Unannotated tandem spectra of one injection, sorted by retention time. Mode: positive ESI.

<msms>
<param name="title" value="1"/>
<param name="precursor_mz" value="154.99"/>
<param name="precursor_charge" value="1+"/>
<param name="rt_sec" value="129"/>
<ms2>
<p mz="113.96" i="100"/>
<p mz="72.94" i="63"/>
<p mz="131.97" i="38"/>
<p mz="90.95" i="21"/>
<p mz="108.96" i="3"/>
<p mz="154.99" i="2"/>
<p mz="114.97" i="2"/>
</ms2>
</msms>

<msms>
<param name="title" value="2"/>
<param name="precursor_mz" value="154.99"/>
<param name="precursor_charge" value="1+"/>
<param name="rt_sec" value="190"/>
<ms2>
<p mz="113.96" i="100"/>
<p mz="72.94" i="59"/>
<p mz="131.97" i="39"/>
<p mz="90.95" i="22"/>
<p mz="108.96" i="3"/>
<p mz="154.99" i="1"/>
<p mz="114.97" i="1"/>
</ms2>
</msms>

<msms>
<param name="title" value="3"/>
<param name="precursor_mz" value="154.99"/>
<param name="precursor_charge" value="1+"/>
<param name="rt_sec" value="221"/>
<ms2>
<p mz="113.96" i="100"/>
<p mz="72.94" i="61"/>
<p mz="131.97" i="40"/>
<p mz="90.95" i="23"/>
<p mz="108.96" i="2"/>
<p mz="154.99" i="1"/>
<p mz="114.97" i="1"/>
</ms2>
</msms>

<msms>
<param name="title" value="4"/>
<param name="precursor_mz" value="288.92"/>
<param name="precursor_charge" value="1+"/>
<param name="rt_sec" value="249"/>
<ms2>
<p mz="90.98" i="100"/>
<p mz="220.93" i="16"/>
<p mz="91.87" i="13"/>
<p mz="101.57" i="7"/>
<p mz="70.09" i="6"/>
<p mz="96.15" i="6"/>
<p mz="65.46" i="5"/>
<p mz="66.27" i="5"/>
<p mz="67.52" i="5"/>
<p mz="50.29" i="4"/>
</ms2>
</msms>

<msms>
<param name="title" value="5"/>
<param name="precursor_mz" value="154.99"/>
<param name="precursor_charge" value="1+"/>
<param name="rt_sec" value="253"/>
<ms2>
<p mz="113.96" i="100"/>
<p mz="72.94" i="56"/>
<p mz="131.97" i="38"/>
<p mz="90.95" i="22"/>
<p mz="108.96" i="3"/>
<p mz="154.99" i="2"/>
<p mz="114.97" i="1"/>
</ms2>
</msms>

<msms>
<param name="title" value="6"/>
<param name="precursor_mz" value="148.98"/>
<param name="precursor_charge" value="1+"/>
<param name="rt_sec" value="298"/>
<ms2>
<p mz="149.02" i="100"/>
<p mz="130.03" i="31"/>
<p mz="121.03" i="29"/>
<p mz="125.02" i="23"/>
<p mz="124.02" i="20"/>
<p mz="148.98" i="20"/>
<p mz="149.08" i="19"/>
<p mz="122.02" i="17"/>
<p mz="149.06" i="15"/>
<p mz="130.97" i="12"/>
<p mz="89.94" i="12"/>
<p mz="105.03" i="11"/>
<p mz="107.09" i="10"/>
<p mz="149.07" i="9"/>
<p mz="131.03" i="9"/>
<p mz="121.04" i="8"/>
<p mz="99.00" i="8"/>
<p mz="79.05" i="8"/>
<p mz="140.95" i="7"/>
<p mz="82.42" i="7"/>
<p mz="112.82" i="6"/>
<p mz="67.34" i="6"/>
</ms2>
</msms>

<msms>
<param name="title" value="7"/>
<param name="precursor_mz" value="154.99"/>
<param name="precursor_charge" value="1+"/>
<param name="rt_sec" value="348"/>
<ms2>
<p mz="113.96" i="100"/>
<p mz="72.94" i="62"/>
<p mz="131.97" i="40"/>
<p mz="90.95" i="21"/>
<p mz="108.96" i="3"/>
<p mz="154.99" i="2"/>
<p mz="114.97" i="1"/>
</ms2>
</msms>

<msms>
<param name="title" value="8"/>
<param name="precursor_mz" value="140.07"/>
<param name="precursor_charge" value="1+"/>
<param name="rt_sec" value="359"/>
<ms2>
<p mz="140.07" i="100"/>
<p mz="74.10" i="66"/>
<p mz="56.97" i="55"/>
<p mz="116.97" i="18"/>
<p mz="114.09" i="6"/>
<p mz="72.94" i="5"/>
<p mz="113.96" i="4"/>
<p mz="57.94" i="4"/>
<p mz="56.94" i="3"/>
<p mz="97.99" i="2"/>
<p mz="58.96" i="2"/>
<p mz="98.98" i="2"/>
<p mz="98.96" i="2"/>
<p mz="131.97" i="2"/>
<p mz="116.00" i="2"/>
<p mz="90.95" i="2"/>
<p mz="139.99" i="1"/>
<p mz="121.10" i="1"/>
<p mz="75.10" i="1"/>
<p mz="109.16" i="1"/>
<p mz="78.00" i="1"/>
<p mz="98.98" i="1"/>
</ms2>
</msms>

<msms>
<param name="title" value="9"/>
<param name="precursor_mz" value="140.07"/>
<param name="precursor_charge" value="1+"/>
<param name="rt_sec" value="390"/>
<ms2>
<p mz="140.07" i="100"/>
<p mz="74.10" i="66"/>
<p mz="56.97" i="38"/>
<p mz="116.97" i="32"/>
<p mz="114.09" i="7"/>
<p mz="113.96" i="6"/>
<p mz="72.94" i="5"/>
<p mz="57.94" i="5"/>
<p mz="56.94" i="4"/>
<p mz="75.10" i="3"/>
<p mz="98.98" i="2"/>
<p mz="90.95" i="2"/>
<p mz="98.96" i="2"/>
<p mz="97.99" i="2"/>
<p mz="131.97" i="2"/>
<p mz="97.06" i="2"/>
<p mz="58.96" i="2"/>
<p mz="121.10" i="1"/>
<p mz="96.08" i="1"/>
<p mz="59.62" i="1"/>
<p mz="83.53" i="1"/>
<p mz="59.61" i="1"/>
</ms2>
</msms>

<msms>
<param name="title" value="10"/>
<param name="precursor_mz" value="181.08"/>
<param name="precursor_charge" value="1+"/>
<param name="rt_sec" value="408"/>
<ms2>
<p mz="116.97" i="100"/>
<p mz="56.97" i="46"/>
<p mz="123.04" i="24"/>
<p mz="139.99" i="20"/>
<p mz="97.99" i="17"/>
<p mz="181.08" i="12"/>
<p mz="116.00" i="9"/>
<p mz="148.96" i="7"/>
<p mz="123.08" i="6"/>
<p mz="113.96" i="6"/>
<p mz="57.94" i="6"/>
<p mz="98.98" i="5"/>
<p mz="140.07" i="5"/>
<p mz="134.01" i="5"/>
<p mz="164.22" i="4"/>
<p mz="121.10" i="4"/>
<p mz="71.53" i="4"/>
<p mz="98.96" i="4"/>
<p mz="58.96" i="3"/>
<p mz="128.26" i="3"/>
<p mz="61.00" i="3"/>
<p mz="57.32" i="3"/>
</ms2>
</msms>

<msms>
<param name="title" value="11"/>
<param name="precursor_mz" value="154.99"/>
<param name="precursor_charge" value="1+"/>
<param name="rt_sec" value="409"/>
<ms2>
<p mz="113.96" i="100"/>
<p mz="72.94" i="61"/>
<p mz="131.97" i="40"/>
<p mz="90.95" i="23"/>
<p mz="108.96" i="4"/>
<p mz="154.99" i="2"/>
</ms2>
</msms>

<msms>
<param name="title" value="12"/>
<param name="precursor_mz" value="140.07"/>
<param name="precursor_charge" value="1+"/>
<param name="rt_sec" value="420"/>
<ms2>
<p mz="140.07" i="100"/>
<p mz="74.10" i="67"/>
<p mz="116.97" i="59"/>
<p mz="56.97" i="36"/>
<p mz="57.94" i="10"/>
<p mz="114.09" i="8"/>
<p mz="113.96" i="6"/>
<p mz="72.94" i="5"/>
<p mz="56.94" i="5"/>
<p mz="98.96" i="4"/>
<p mz="97.99" i="3"/>
<p mz="131.97" i="2"/>
<p mz="58.96" i="2"/>
<p mz="116.00" i="2"/>
<p mz="98.98" i="2"/>
<p mz="139.99" i="2"/>
<p mz="90.95" i="2"/>
<p mz="95.09" i="2"/>
<p mz="97.06" i="1"/>
<p mz="117.97" i="1"/>
<p mz="134.01" i="1"/>
<p mz="96.08" i="1"/>
</ms2>
</msms>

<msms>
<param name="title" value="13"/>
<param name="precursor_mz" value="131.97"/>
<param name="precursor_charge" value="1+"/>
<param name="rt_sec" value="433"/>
<ms2>
<p mz="88.00" i="100"/>
<p mz="97.01" i="46"/>
<p mz="122.02" i="39"/>
<p mz="89.00" i="38"/>
<p mz="99.00" i="27"/>
<p mz="90.90" i="26"/>
<p mz="99.51" i="26"/>
<p mz="100.02" i="20"/>
<p mz="72.94" i="20"/>
<p mz="91.03" i="19"/>
<p mz="98.01" i="16"/>
<p mz="121.97" i="14"/>
<p mz="113.96" i="14"/>
<p mz="87.51" i="13"/>
<p mz="115.96" i="13"/>
<p mz="62.93" i="13"/>
<p mz="118.04" i="11"/>
<p mz="131.97" i="11"/>
<p mz="87.00" i="7"/>
<p mz="117.96" i="7"/>
<p mz="97.51" i="7"/>
<p mz="97.86" i="6"/>
</ms2>
</msms>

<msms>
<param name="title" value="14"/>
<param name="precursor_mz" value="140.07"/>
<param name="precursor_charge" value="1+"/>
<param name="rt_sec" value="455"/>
<ms2>
<p mz="116.97" i="100"/>
<p mz="140.07" i="80"/>
<p mz="74.10" i="55"/>
<p mz="56.97" i="27"/>
<p mz="57.94" i="16"/>
<p mz="98.96" i="7"/>
<p mz="140.09" i="5"/>
<p mz="113.96" i="4"/>
<p mz="72.94" i="4"/>
<p mz="114.09" i="4"/>
<p mz="56.94" i="3"/>
<p mz="139.99" i="3"/>
<p mz="131.97" i="2"/>
<p mz="97.99" i="2"/>
<p mz="117.97" i="2"/>
<p mz="103.48" i="2"/>
<p mz="98.98" i="2"/>
<p mz="125.63" i="1"/>
<p mz="80.98" i="1"/>
<p mz="114.97" i="1"/>
<p mz="58.93" i="1"/>
<p mz="85.44" i="1"/>
</ms2>
</msms>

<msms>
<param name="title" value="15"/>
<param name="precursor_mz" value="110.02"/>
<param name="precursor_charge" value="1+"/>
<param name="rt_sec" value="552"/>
<ms2>
<p mz="110.07" i="100"/>
<p mz="87.00" i="27"/>
<p mz="93.05" i="5"/>
<p mz="78.00" i="5"/>
<p mz="69.05" i="5"/>
<p mz="67.05" i="4"/>
<p mz="81.07" i="3"/>
<p mz="82.07" i="3"/>
<p mz="83.06" i="3"/>
<p mz="68.05" i="3"/>
<p mz="110.10" i="2"/>
<p mz="96.01" i="2"/>
<p mz="98.51" i="2"/>
<p mz="79.05" i="1"/>
<p mz="97.01" i="1"/>
<p mz="65.04" i="1"/>
<p mz="58.79" i="1"/>
<p mz="70.04" i="1"/>
</ms2>
</msms>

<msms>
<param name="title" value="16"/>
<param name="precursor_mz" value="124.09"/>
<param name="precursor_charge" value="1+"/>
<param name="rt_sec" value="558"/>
<ms2>
<p mz="124.09" i="100"/>
<p mz="83.06" i="5"/>
<p mz="107.06" i="2"/>
<p mz="84.04" i="2"/>
<p mz="81.07" i="1"/>
<p mz="84.06" i="1"/>
</ms2>
</msms>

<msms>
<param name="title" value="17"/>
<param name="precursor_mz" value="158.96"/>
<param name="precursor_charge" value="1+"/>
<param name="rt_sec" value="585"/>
<ms2>
<p mz="90.98" i="100"/>
<p mz="159.12" i="12"/>
<p mz="117.38" i="6"/>
<p mz="114.11" i="5"/>
<p mz="67.48" i="5"/>
</ms2>
</msms>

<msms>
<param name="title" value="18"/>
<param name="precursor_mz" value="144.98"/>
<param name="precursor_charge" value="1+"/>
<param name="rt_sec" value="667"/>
<ms2>
<p mz="121.97" i="100"/>
<p mz="62.93" i="17"/>
<p mz="103.96" i="10"/>
<p mz="144.98" i="3"/>
<p mz="131.96" i="1"/>
<p mz="122.97" i="1"/>
</ms2>
</msms>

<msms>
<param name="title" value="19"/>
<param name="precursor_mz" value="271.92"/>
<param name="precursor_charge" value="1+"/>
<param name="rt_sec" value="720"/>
<ms2>
<p mz="192.91" i="100"/>
<p mz="84.96" i="88"/>
<p mz="248.90" i="66"/>
<p mz="174.90" i="63"/>
<p mz="266.91" i="46"/>
<p mz="220.91" i="45"/>
<p mz="210.92" i="32"/>
<p mz="238.92" i="22"/>
<p mz="102.97" i="12"/>
<p mz="206.93" i="11"/>
<p mz="230.89" i="9"/>
<p mz="148.09" i="7"/>
<p mz="248.88" i="7"/>
<p mz="230.14" i="6"/>
<p mz="220.89" i="6"/>
<p mz="224.94" i="6"/>
<p mz="202.90" i="6"/>
<p mz="165.33" i="5"/>
<p mz="164.92" i="5"/>
<p mz="109.06" i="4"/>
<p mz="122.32" i="4"/>
<p mz="133.24" i="4"/>
</ms2>
</msms>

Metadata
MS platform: Q Exactive
Run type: blank
Method: C18 RP, positive, Q Exactive
Title: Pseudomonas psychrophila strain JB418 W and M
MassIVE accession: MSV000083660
